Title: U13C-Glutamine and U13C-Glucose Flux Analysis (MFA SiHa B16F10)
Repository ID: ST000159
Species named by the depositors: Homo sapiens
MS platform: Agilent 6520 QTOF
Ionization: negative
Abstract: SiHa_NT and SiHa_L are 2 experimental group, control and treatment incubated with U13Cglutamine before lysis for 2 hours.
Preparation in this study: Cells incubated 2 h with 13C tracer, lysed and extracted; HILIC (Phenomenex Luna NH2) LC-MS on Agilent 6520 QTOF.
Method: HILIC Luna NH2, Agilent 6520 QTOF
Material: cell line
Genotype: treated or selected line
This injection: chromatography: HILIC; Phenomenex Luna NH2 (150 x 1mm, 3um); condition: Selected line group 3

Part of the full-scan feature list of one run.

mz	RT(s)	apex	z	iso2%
465.173	253	1.5e3	-	-
291.049	253	1.2e3	-	-
482.277	254	3.0e3	-	-
873.590	254	2.2e3	-	-
827.578	254	1.9e3	-	-
831.505	254	1.7e3	-	-
563.224	254	1.3e3	-	-
60.045	254	1.3e3	-	-
869.557	255	2.2e3	-	-
227.084	255	1.8e3	-	-
214.085	255	1.3e3	-	-
821.564	255	1.3e3	-	-
569.210	255	1.2e3	-	-
807.505	256	4.5e3	-	-
842.550	256	3.1e3	1	-
430.220	256	2.9e3	-	-
243.063	256	2.4e3	-	-
874.578	256	2.0e3	-	-
806.498	256	1.6e3	-	-
547.219	256	1.5e3	-	-
188.986	256	1.5e3	-	-
566.210	256	1.4e3	-	-
913.566	256	1.4e3	-	-
893.590	256	1.3e3	-	-
436.168	257	2.4e3	-	-
819.537	257	1.9e3	1	-
870.578	257	1.9e3	-	-
822.543	257	1.4e3	-	-
151.043	257	1.3e3	-	-
871.544	258	4.0e3	1	-
277.141	258	2.0e3	-	-
366.028	258	1.4e3	-	-
505.167	258	1.4e3	-	-
148.050	258	1.2e3	-	-
424.201	258	1.1e3	-	-
810.513	259	4.6e3	1	37
304.159	259	3.6e3	-	-
847.568	259	2.7e3	1	-
844.556	259	2.6e3	1	78
911.578	259	1.9e3	-	-
828.579	259	1.2e3	-	-
894.578	259	1.2e3	-	-
850.551	260	2.4e3	1	-
299.256	260	1.7e3	-	-
177.042	260	1.4e3	-	-
162.047	261	1.2e3	-	-
199.169	262	4.1e3	-	-
873.573	262	2.1e3	-	-
166.060	262	1.6e3	-	-
472.184	262	1.2e3	-	-
244.137	263	3.7e3	-	-
293.177	263	2.1e3	-	-
303.225	264	2.4e3	-	-
452.144	264	1.6e3	-	-
367.062	265	3.7e3	-	-
208.070	265	1.8e3	-	-
213.083	265	1.4e3	-	-
270.143	265	1.3e3	-	-
267.160	265	1.2e3	-	-
168.065	266	1.4e3	-	-
309.281	266	1.3e3	-	-
114.032	266	1.3e3	-	-
479.170	266	1.2e3	-	-
271.227	267	1.9e3	-	-
227.083	267	1.6e3	-	-
848.583	267	1.5e3	-	-
568.493	270	1.2e3	-	-
284.118	271	2.6e3	-	-
297.139	271	2.3e3	-	-
242.081	271	2.0e3	-	-
871.564	273	1.7e3	-	-
290.043	274	2.7e3	-	-
146.081	274	1.9e3	-	-
466.177	274	1.8e3	-	-
286.104	274	1.3e3	-	-
138.018	274	1.3e3	-	-
328.145	276	4.4e3	-	-
272.103	276	2.0e3	-	-
443.167	276	1.6e3	-	-
448.189	276	1.2e3	-	-
599.231	277	3.5e3	-	-
470.228	277	3.4e3	-	-
343.156	277	1.4e3	-	-
850.568	277	1.3e3	-	-
138.020	277	1.3e3	-	-
352.151	277	1.2e3	-	-
788.527	278	2.7e3	-	-
465.173	279	4.4e3	-	-
436.166	279	3.3e3	-	-
253.124	279	2.4e3	-	-
365.118	279	1.4e3	-	-
198.074	280	2.3e3	-	-
483.226	280	2.2e3	-	-
479.176	280	1.4e3	1	-
789.538	281	1.8e3	-	-
359.118	281	1.2e3	-	-
428.178	282	2.6e3	-	-
872.584	282	1.5e3	-	-
284.115	283	2.8e3	-	-
848.605	286	2.6e3	-	-
847.606	289	4.6e3	-	-
349.151	289	3.3e3	-	-
346.143	289	1.3e3	-	-
873.606	290	3.5e3	-	-
253.121	290	2.1e3	-	-
318.135	290	1.9e3	-	-
229.095	290	1.5e3	-	-
146.076	290	1.2e3	-	-
594.509	291	2.0e3	-	-
600.234	291	1.9e3	-	-
407.155	292	2.2e3	-	-
256.236	293	1.4e3	-	-
483.218	294	2.4e3	-	-
874.607	294	1.9e3	-	-
241.093	294	1.2e3	-	-
895.614	295	2.7e3	1	35
476.175	295	2.4e3	1	-
534.486	295	1.4e3	-	-
338.036	296	2.5e3	-	-
253.124	296	2.1e3	-	-
922.636	296	1.2e3	-	-
310.130	297	3.9e3	-	-
518.227	297	3.7e3	-	-
389.307	297	2.1e3	1	-
793.554	297	2.0e3	1	37
103.056	298	1.5e3	-	-
347.076	298	1.2e3	-	-
112.051	299	1.5e3	-	-
818.568	300	3.1e3	1	30
345.133	300	2.7e3	-	-
352.150	300	2.2e3	-	-
762.517	300	1.2e3	1	-
131.076	301	4.1e3	-	-
792.551	301	4.1e3	-	-
871.580	301	1.2e3	-	-
289.098	302	3.8e3	-	-
502.205	302	1.2e3	-	-
342.141	303	4.3e3	-	-
130.163	303	2.7e3	-	-
373.132	304	4.1e3	-	-
921.634	305	2.0e3	-	-
849.576	305	1.3e3	-	-
472.181	305	1.3e3	-	-
876.597	305	1.1e3	-	-
407.161	306	2.2e3	1	-
934.628	306	1.8e3	1	-
336.128	306	1.6e3	-	-
359.121	306	1.3e3	-	-
173.116	306	1.2e3	-	-
384.150	306	1.2e3	-	-
879.586	307	1.3e3	-	-
890.576	308	4.6e3	-	-
328.118	308	4.0e3	-	-
301.099	308	3.0e3	-	-
388.166	308	2.7e3	-	-
315.141	309	3.7e3	-	-
360.118	309	2.5e3	-	-
535.217	309	1.9e3	-	-
390.159	310	4.6e3	-	-
335.130	310	3.1e3	-	-
557.239	310	2.0e3	-	-
739.512	310	1.4e3	-	-
377.153	310	1.3e3	-	-
415.152	311	1.7e3	-	-
181.067	311	1.5e3	-	-
318.124	312	1.5e3	-	-
876.585	312	1.4e3	-	-
878.582	312	1.4e3	-	-
961.648	312	1.1e3	-	-
246.075	313	1.7e3	-	-
142.066	313	1.6e3	-	-
367.105	313	1.3e3	-	-
913.617	313	1.3e3	-	-
492.195	313	1.2e3	-	-
519.181	314	4.1e3	1	-
373.125	314	3.9e3	-	-
131.063	314	3.5e3	-	-
391.152	314	1.5e3	-	-
421.175	315	3.0e3	-	-
494.196	315	2.7e3	-	-
716.516	315	2.3e3	-	-
171.102	315	1.8e3	-	-
347.080	315	1.3e3	-	-
487.177	316	2.6e3	-	-
960.644	316	1.6e3	-	-
429.163	316	1.6e3	-	-
286.101	316	1.4e3	-	-
509.187	316	1.2e3	-	-
377.047	316	1.2e3	-	-
310.124	317	4.3e3	-	-
205.088	317	2.1e3	-	-
377.053	317	1.4e3	-	-
329.107	317	1.2e3	-	-
772.528	318	2.6e3	-	-
283.030	318	1.7e3	-	-
485.220	318	1.6e3	-	-
399.118	318	1.1e3	-	-
383.146	319	3.7e3	-	-
641.211	319	2.1e3	-	-
171.006	319	1.3e3	-	-
